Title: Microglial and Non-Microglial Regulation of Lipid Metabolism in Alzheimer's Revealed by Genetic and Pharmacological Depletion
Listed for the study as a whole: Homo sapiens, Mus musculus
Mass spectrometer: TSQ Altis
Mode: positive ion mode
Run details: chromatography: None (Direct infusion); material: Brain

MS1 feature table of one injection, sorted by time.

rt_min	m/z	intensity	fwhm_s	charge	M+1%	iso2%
0.08	862.0	2.2e5	4	-	-	-
0.54	977.1	1.9e5	5	-	-	-
0.54	938.6	1.7e5	3	-	-	-
0.54	641.8	1.3e5	4	-	-	-
0.54	906.2	1.1e5	4	-	-	-
0.54	932.2	1.8e5	3	-	-	-
0.54	964.4	8.9e4	3	-	-	-
0.55	952.0	2.2e5	3	-	-	-
0.55	509.9	1.9e5	8	-	-	-
0.55	834.2	1.9e5	5	-	-	-
0.55	874.8	1.4e5	4	-	-	-
0.56	773.1	2.2e5	4	-	-	-
0.56	928.9	1.9e5	6	-	-	-
0.56	921.8	1.3e5	5	-	-	-
0.57	882.9	2.2e5	3	-	-	-
0.57	831.2	2.2e5	2	-	-	-
0.57	860.0	2.1e5	4	-	-	-
0.57	748.9	2.0e5	4	-	-	-
0.57	667.5	2.0e5	5	-	-	-
0.57	863.4	1.7e5	5	-	-	-
0.57	880.8	1.4e5	6	-	-	-
0.57	853.9	1.3e5	6	-	-	-
0.57	944.2	1.2e5	4	-	-	-
0.58	757.1	2.1e5	4	-	-	-
0.58	623.0	1.9e5	6	-	-	-
0.58	909.0	1.7e5	5	-	-	-
0.58	928.1	1.7e5	11	-	-	-
0.58	879.8	1.3e5	5	-	-	-
0.58	984.2	1.2e5	3	1	88	-
0.59	910.1	2.0e5	7	-	-	-
0.59	727.0	1.9e5	5	-	-	-
0.59	854.9	1.9e5	4	-	-	-
0.59	896.1	1.8e5	5	-	-	-
0.59	941.2	1.5e5	3	-	-	-
0.59	639.9	1.8e5	6	-	-	-
0.59	535.8	1.6e5	5	-	-	-
0.59	654.6	1.5e5	3	-	-	-
0.59	979.3	1.4e5	4	-	-	-
0.59	890.1	1.2e5	3	-	-	-
0.60	885.8	1.8e5	5	-	-	-
0.60	905.3	1.4e5	4	-	-	-
0.60	892.9	1.3e5	6	-	-	-
0.60	891.9	1.2e5	4	-	-	-
0.60	878.0	1.1e5	4	-	-	-
0.60	938.1	1.1e5	4	-	-	-
0.61	779.7	2.2e5	4	-	-	-
0.61	688.5	2.2e5	5	-	-	-
0.61	778.2	2.2e5	9	-	-	-
0.61	729.0	1.9e5	4	-	-	-
0.61	614.8	1.2e5	4	-	-	-
0.62	542.9	1.9e5	6	-	-	-
0.62	968.3	1.4e5	8	-	-	-
0.63	599.6	1.9e5	4	-	-	-
0.63	935.6	1.2e5	2	-	-	-
0.64	823.0	2.0e5	4	-	-	-
0.64	938.4	1.8e5	12	-	-	-
0.64	875.0	1.7e5	6	-	-	-
0.64	911.0	1.3e5	5	-	-	-
0.64	981.9	2.1e5	8	-	-	-
0.64	878.6	2.1e5	4	-	-	-
0.64	505.9	2.0e5	7	-	-	-
0.64	844.1	1.9e5	12	-	-	-
0.64	907.8	1.6e5	8	-	-	-
0.65	804.1	2.1e5	3	-	-	-
0.65	539.9	1.4e5	5	-	-	-
0.65	897.0	1.3e5	7	-	-	-
0.66	696.7	2.2e5	4	-	-	-
0.66	773.1	2.1e5	6	-	-	-
0.66	563.9	2.0e5	11	-	-	-
0.66	957.6	1.8e5	269	-	-	-
0.66	902.1	1.5e5	7	-	-	-
0.67	684.0	2.1e5	6	-	-	-
0.67	664.1	2.1e5	9	-	-	-
0.67	622.9	2.0e5	10	-	-	-
0.67	846.6	2.0e5	6	-	-	-
0.67	655.8	2.0e5	3	-	-	-
0.67	618.7	2.0e5	5	-	-	-
0.67	980.2	9.7e4	4	-	-	-
0.68	662.6	2.1e5	7	-	-	-
0.68	771.9	1.9e5	7	-	-	-
0.68	852.9	1.5e5	3	-	-	-
0.68	943.0	1.3e5	6	-	-	-
0.68	945.1	1.1e5	7	-	-	-
0.69	636.9	2.2e5	7	-	-	-
0.69	614.5	2.2e5	5	-	-	-
0.69	949.6	2.2e5	5	-	-	-
0.69	643.0	2.0e5	6	-	-	-
0.69	820.9	1.4e5	7	-	-	-
0.69	878.0	1.0e5	3	-	-	-
0.70	600.6	1.8e5	11	-	-	-
0.70	758.0	1.7e5	3	-	-	-
0.71	617.7	1.9e5	3	-	-	-
0.71	534.7	1.9e5	5	-	-	-
0.71	594.6	1.5e5	5	-	-	-
0.72	628.9	1.8e5	3	-	-	-
0.72	815.2	1.8e5	3	-	-	-
0.72	573.9	1.7e5	6	-	-	-
0.72	917.9	1.5e5	7	-	-	-
0.72	874.9	1.1e5	5	-	-	-
0.73	914.9	2.1e5	6	-	-	-
0.73	900.2	2.0e5	3	-	-	-
0.73	664.5	1.9e5	258	-	-	-
0.73	939.4	1.8e5	9	-	-	-
0.73	870.3	1.7e5	4	-	-	-
0.73	863.0	1.6e5	10	-	-	-
0.73	897.7	1.6e5	6	-	-	-
0.73	994.2	1.5e5	7	-	-	-
0.74	624.3	2.2e5	10	-	-	-
0.74	940.5	2.0e5	266	-	-	-
0.74	690.7	1.8e5	6	-	-	-
0.74	956.7	1.7e5	6	-	-	-
0.74	873.0	1.7e5	6	-	-	-
0.74	582.0	1.5e5	6	-	-	-
0.74	879.6	1.5e5	9	-	-	-
0.74	622.5	1.4e5	5	-	-	-
0.74	971.9	1.2e5	7	-	-	-
0.74	960.6	2.0e5	10	-	-	-
0.74	942.2	1.7e5	13	-	-	-
0.74	999.3	1.6e5	12	-	-	-
0.74	960.0	1.5e5	3	-	-	-
0.74	976.2	1.5e5	4	-	-	-
0.75	625.6	1.9e5	4	-	-	-
0.75	613.0	1.8e5	8	-	-	-
0.75	609.8	1.8e5	7	-	-	-
0.75	934.8	1.8e5	7	-	-	-
0.76	964.1	2.2e5	13	-	-	-
0.76	859.2	2.2e5	6	-	-	-
0.76	929.0	2.1e5	4	-	-	-
0.76	885.4	1.8e5	8	-	-	-
0.76	716.0	1.8e5	6	-	-	-
0.76	866.0	1.6e5	3	-	-	-
0.76	586.5	1.4e5	3	-	-	-
0.76	942.7	1.3e5	6	-	-	-
0.77	728.0	2.0e5	7	-	-	-
0.77	992.9	1.9e5	12	-	-	-
0.77	634.9	1.7e5	6	-	-	-
0.77	911.9	1.7e5	6	-	-	-
0.77	958.2	1.6e5	5	-	-	-
0.77	654.9	1.5e5	6	-	-	-
0.77	990.1	1.3e5	12	-	-	-
0.78	931.6	2.2e5	14	-	-	-
0.78	620.1	1.8e5	10	-	-	-
0.78	973.0	1.8e5	10	-	-	-
0.78	669.7	1.7e5	7	-	-	-
0.78	678.1	1.6e5	10	-	-	-
0.78	910.8	1.6e5	9	-	-	-
0.79	856.1	2.1e5	7	-	-	-
0.79	953.3	2.0e5	12	-	-	-
0.79	704.0	1.8e5	3	-	-	-
0.79	642.6	1.6e5	7	-	-	-
0.79	808.8	1.5e5	5	-	-	-
0.79	716.9	1.4e5	4	-	-	-
0.79	939.0	1.3e5	8	-	-	-
0.79	985.8	1.3e5	6	-	-	-
0.79	995.6	1.1e5	6	-	-	-
0.79	824.8	2.1e5	7	-	-	-
0.79	906.4	2.1e5	5	-	-	-
0.79	902.4	2.0e5	6	-	-	-
0.79	529.7	2.0e5	5	-	-	-
0.79	915.9	1.5e5	7	-	-	-
0.79	983.6	1.5e5	13	-	-	-
0.79	971.2	1.5e5	5	-	-	-
0.80	764.1	2.1e5	4	-	-	-
0.80	872.2	1.8e5	5	-	-	-
0.80	977.1	1.6e5	10	-	-	-
0.80	884.0	1.4e5	5	-	-	-
0.80	593.9	1.4e5	4	-	-	-
0.80	908.0	1.3e5	2	-	-	-
0.81	676.2	2.0e5	4	-	-	-
0.81	918.8	2.0e5	9	1	80	-
0.81	510.0	1.9e5	8	-	-	-
0.81	868.6	1.7e5	16	1	68	-
0.81	591.4	1.7e5	5	-	-	-
0.81	888.2	1.7e5	9	-	-	-
0.81	837.9	1.6e5	4	-	-	-
0.81	873.9	1.0e5	3	-	-	-
0.81	986.3	9.4e4	6	-	-	-
0.82	667.7	2.0e5	4	-	-	-
0.82	834.2	1.8e5	6	-	-	-
0.82	982.5	1.8e5	16	-	-	-
0.82	864.8	1.7e5	3	-	-	-
0.82	987.6	1.6e5	17	-	-	-
0.82	876.7	1.3e5	9	-	-	-
0.83	717.6	2.1e5	7	-	-	-
0.83	685.8	2.0e5	3	-	-	-
0.83	969.7	2.0e5	10	-	-	-
0.83	902.0	1.8e5	6	-	-	-
0.83	858.0	1.7e5	3	-	-	-
0.83	536.8	1.4e5	4	-	-	-
0.83	975.1	1.2e5	5	-	-	-
0.84	587.0	2.2e5	6	-	-	-
0.84	660.3	2.0e5	11	-	-	-
0.84	865.3	2.0e5	15	-	-	-
0.84	587.7	1.8e5	5	-	-	-
0.84	940.1	1.7e5	10	-	-	-
0.84	912.3	1.5e5	3	-	-	-
0.84	972.2	1.3e5	5	-	-	-
0.84	981.0	1.3e5	10	-	-	-
0.84	990.9	1.2e5	5	-	-	-
0.84	566.3	2.1e5	10	-	-	-
0.84	824.5	2.0e5	11	-	-	-
0.84	904.8	1.7e5	9	-	-	-
0.84	907.6	1.5e5	7	-	-	-
0.84	582.0	1.4e5	5	-	-	-
0.85	714.9	2.1e5	7	-	-	-
0.85	859.5	1.9e5	270	-	-	-
0.85	888.7	1.6e5	16	-	-	-
0.85	697.8	1.5e5	6	-	-	-
0.85	955.0	1.5e5	3	-	-	-
0.85	968.5	1.3e5	8	-	-	-
0.85	572.0	1.3e5	3	-	-	-
0.86	667.0	2.2e5	5	-	-	-
0.86	944.6	1.9e5	258	-	-	-
0.86	988.7	1.7e5	261	-	-	-
0.86	956.3	1.7e5	7	-	-	-
0.86	933.2	1.7e5	2	-	-	-
0.86	992.4	1.6e5	13	-	-	-
0.86	996.0	1.4e5	5	-	-	-
0.87	918.3	2.2e5	11	-	-	-
0.87	891.4	2.2e5	2	-	-	-
0.87	731.8	2.1e5	5	-	-	-
0.87	925.3	2.1e5	9	-	-	-
0.87	923.4	1.9e5	260	-	-	-
0.87	828.9	1.8e5	4	-	-	-
0.87	611.0	1.5e5	5	-	-	-
0.88	871.1	1.9e5	6	-	-	-
0.88	733.9	1.6e5	8	-	-	-
0.88	956.6	1.5e5	277	-	-	-
0.88	998.3	1.4e5	9	-	-	-
0.88	899.1	1.4e5	11	-	-	-
0.89	525.9	2.2e5	8	-	-	-
0.89	875.2	2.0e5	4	-	-	-
0.89	914.7	1.9e5	4	-	-	-
0.89	911.7	1.8e5	6	-	-	-
0.90	581.5	2.2e5	7	-	-	-
0.90	578.0	2.2e5	3	-	-	-
0.90	932.7	1.9e5	24	-	-	-
0.90	925.7	1.8e5	272	-	-	-
0.90	721.0	1.8e5	8	-	-	-
0.90	894.5	1.8e5	22	-	-	-
0.90	922.1	1.8e5	8	-	-	-
0.90	510.7	1.7e5	5	-	-	-
0.90	935.3	1.7e5	6	-	-	-
0.90	886.3	1.6e5	269	-	-	-
0.90	919.3	1.4e5	250	-	-	-
0.90	620.6	1.3e5	5	-	-	-
0.90	623.9	1.2e5	6	-	-	-
0.90	724.1	2.2e5	3	-	-	-
0.90	889.6	2.0e5	17	-	-	-
0.90	892.4	1.9e5	9	-	-	-
0.90	973.9	1.8e5	10	-	-	-
0.90	979.0	1.7e5	254	-	-	-
0.90	869.2	1.5e5	4	-	-	-
0.90	950.6	1.5e5	4	-	-	-
0.90	939.2	1.2e5	4	-	-	-
0.91	960.9	2.0e5	3	-	-	-
0.91	868.5	1.7e5	278	-	-	-
0.91	889.7	1.5e5	260	-	-	-
0.92	750.2	2.0e5	5	-	-	-
0.92	654.8	1.9e5	7	-	-	-
0.92	599.7	1.8e5	7	-	-	-
0.92	926.1	1.7e5	13	-	-	-
0.92	953.7	1.6e5	4	-	-	-
0.92	909.1	1.6e5	2	-	-	-
0.92	510.1	1.5e5	6	-	-	-
0.92	867.1	1.5e5	5	-	-	-
0.92	949.7	1.3e5	4	-	-	-
0.92	933.3	1.1e5	4	-	-	-
0.93	646.6	2.2e5	5	-	-	-
0.93	850.0	2.2e5	248	-	-	-
0.93	656.2	2.2e5	15	-	-	-
0.93	978.4	2.0e5	7	-	-	-
0.93	911.4	1.9e5	6	-	-	-
0.93	941.7	1.9e5	4	-	-	-
0.93	912.6	1.9e5	5	-	-	-
0.93	803.8	1.7e5	6	-	-	-
0.93	917.2	1.7e5	4	-	-	-
0.94	703.9	2.1e5	6	-	-	-
0.94	864.4	2.1e5	5	-	-	-
0.94	942.5	1.9e5	274	-	-	-
0.94	580.8	1.9e5	6	1	57	-
0.94	926.6	1.8e5	25	-	-	-
0.94	909.7	1.8e5	5	-	-	-
0.94	554.5	1.8e5	3	-	-	-
0.94	995.4	1.5e5	256	-	-	-
0.95	630.9	2.3e5	4	-	-	-
0.95	588.9	2.1e5	5	-	-	-
0.95	845.0	2.0e5	4	-	-	-
0.95	879.5	2.0e5	251	-	-	-
0.95	910.4	2.0e5	277	-	-	-
0.95	913.6	1.9e5	266	-	-	-
0.95	871.8	1.8e5	4	-	-	-
0.95	962.2	1.1e5	250	-	-	-
0.95	853.9	2.2e5	4	-	-	-
0.95	752.8	2.2e5	5	-	-	-
0.95	916.5	2.0e5	253	-	-	-
0.95	905.4	2.0e5	16	-	-	-
0.95	582.5	2.0e5	8	-	-	-
0.95	838.2	1.9e5	3	-	-	-
0.95	938.4	1.9e5	263	-	-	-
0.95	907.3	1.9e5	256	-	-	-
0.95	717.8	1.7e5	250	-	-	-
0.95	905.9	1.6e5	4	-	-	-
0.95	568.0	1.6e5	8	-	-	-
0.95	968.1	1.5e5	260	1	83	-
0.95	970.8	1.5e5	256	-	-	-
0.95	976.3	1.2e5	3	-	-	-
0.96	951.5	1.8e5	247	-	-	-
0.96	953.4	1.8e5	249	-	-	-
0.96	842.9	1.7e5	246	-	-	-
0.96	928.7	1.7e5	255	-	-	-
0.96	984.0	1.2e5	253	-	-	-
0.97	644.1	2.0e5	4	-	-	-
0.97	831.0	1.5e5	248	-	-	-
0.97	588.4	1.5e5	3	-	-	-
0.97	980.1	1.4e5	261	-	-	-
0.97	972.5	1.4e5	3	-	-	-
0.98	668.1	2.2e5	3	-	-	-
0.98	653.8	2.1e5	249	-	-	-
0.98	779.1	2.0e5	244	-	-	-
0.98	863.6	1.9e5	249	-	-	-
0.98	982.7	1.9e5	245	-	-	-
0.98	984.5	1.8e5	259	-	-	-
0.98	985.6	1.8e5	249	-	-	-
0.98	826.0	1.7e5	253	-	-	-
0.98	778.0	1.7e5	261	-	-	-
0.98	850.9	1.7e5	3	-	-	-
0.98	870.0	1.6e5	253	-	-	-
0.98	641.6	1.6e5	9	-	-	-
0.98	980.5	1.6e5	269	-	-	-
0.98	921.7	1.6e5	247	-	-	-
0.98	665.2	1.6e5	247	-	-	-
0.98	895.0	1.3e5	258	-	-	-
0.98	949.3	1.2e5	245	-	-	-
0.98	968.8	1.1e5	249	-	-	-
0.98	568.5	1.1e5	8	-	-	-
0.99	807.0	2.2e5	248	-	-	-
0.99	990.6	2.2e5	2	-	-	-
0.99	861.2	1.9e5	249	-	-	-
0.99	560.3	1.8e5	2	-	-	-
0.99	981.6	1.7e5	278	-	-	-
0.99	978.1	1.5e5	244	-	-	-
0.99	988.0	1.5e5	252	-	-	-
0.99	909.1	1.5e5	243	-	-	-
0.99	888.2	1.4e5	244	-	-	-
0.99	895.8	1.4e5	248	-	-	-
0.99	994.2	1.4e5	251	-	-	-
0.99	908.0	1.4e5	5	-	-	-
1.00	952.4	2.2e5	273	-	-	-
1.00	708.9	2.0e5	244	-	-	-
1.00	936.9	2.0e5	247	-	-	-
1.00	893.4	1.9e5	246	-	-	-
1.00	883.2	1.9e5	248	-	-	-
1.00	845.2	1.7e5	247	-	-	-
1.00	897.2	1.7e5	244	-	-	-
1.00	912.3	1.7e5	262	-	-	-
1.00	706.1	1.7e5	247	-	-	-
1.00	942.8	1.5e5	245	-	-	-
1.00	728.4	2.0e5	288	-	-	-
1.00	699.0	1.6e5	250	-	-	-
1.00	826.8	1.5e5	248	-	-	-
1.00	865.1	1.5e5	248	-	-	-
1.00	950.9	1.4e5	255	-	-	-
1.00	966.1	1.3e5	252	-	-	-
1.00	971.9	1.2e5	248	-	-	-
5.02	719.2	1.8e5	248	-	-	-
5.02	964.2	1.5e5	245	-	-	-
5.02	879.2	1.3e5	250	-	-	-
5.03	785.7	2.0e5	248	-	-	-
5.04	920.8	1.4e5	252	-	-	-
5.04	954.4	1.3e5	266	-	-	-
5.04	998.9	1.1e5	244	-	-	-
5.04	727.9	1.0e5	6	-	-	-
5.06	676.0	1.8e5	253	-	-	-
5.06	949.6	1.7e5	247	-	-	-
5.06	667.6	1.5e5	4	-	-	-
5.06	893.0	1.1e5	8	-	-	-
5.06	992.1	9.7e4	249	-	-	-
5.06	991.2	9.5e4	3	-	-	-
5.07	950.4	2.1e5	3	-	-	-
5.07	703.9	1.7e5	7	-	-	-
5.07	911.7	1.7e5	6	-	-	-
5.07	684.9	1.7e5	257	-	-	-
5.07	674.8	1.5e5	6	-	-	-
5.07	684.1	1.2e5	6	-	-	-
5.07	994.7	1.0e5	8	-	-	-
5.08	857.1	2.0e5	5	-	-	-
5.08	830.3	2.0e5	251	-	-	-
5.08	901.9	1.5e5	10	-	-	-
5.08	871.0	1.3e5	6	-	-	-
5.10	666.1	2.2e5	9	-	-	-
5.10	702.1	1.5e5	8	-	-	-
5.10	604.7	1.2e5	5	-	-	-
5.11	715.0	1.9e5	6	-	-	-
5.11	721.7	1.6e5	6	-	-	-
5.12	643.1	2.2e5	253	-	-	-
5.12	746.0	2.0e5	6	-	-	-
5.12	838.9	1.8e5	6	-	-	-
5.12	689.8	1.8e5	14	-	-	-
5.12	908.2	1.3e5	6	-	-	-
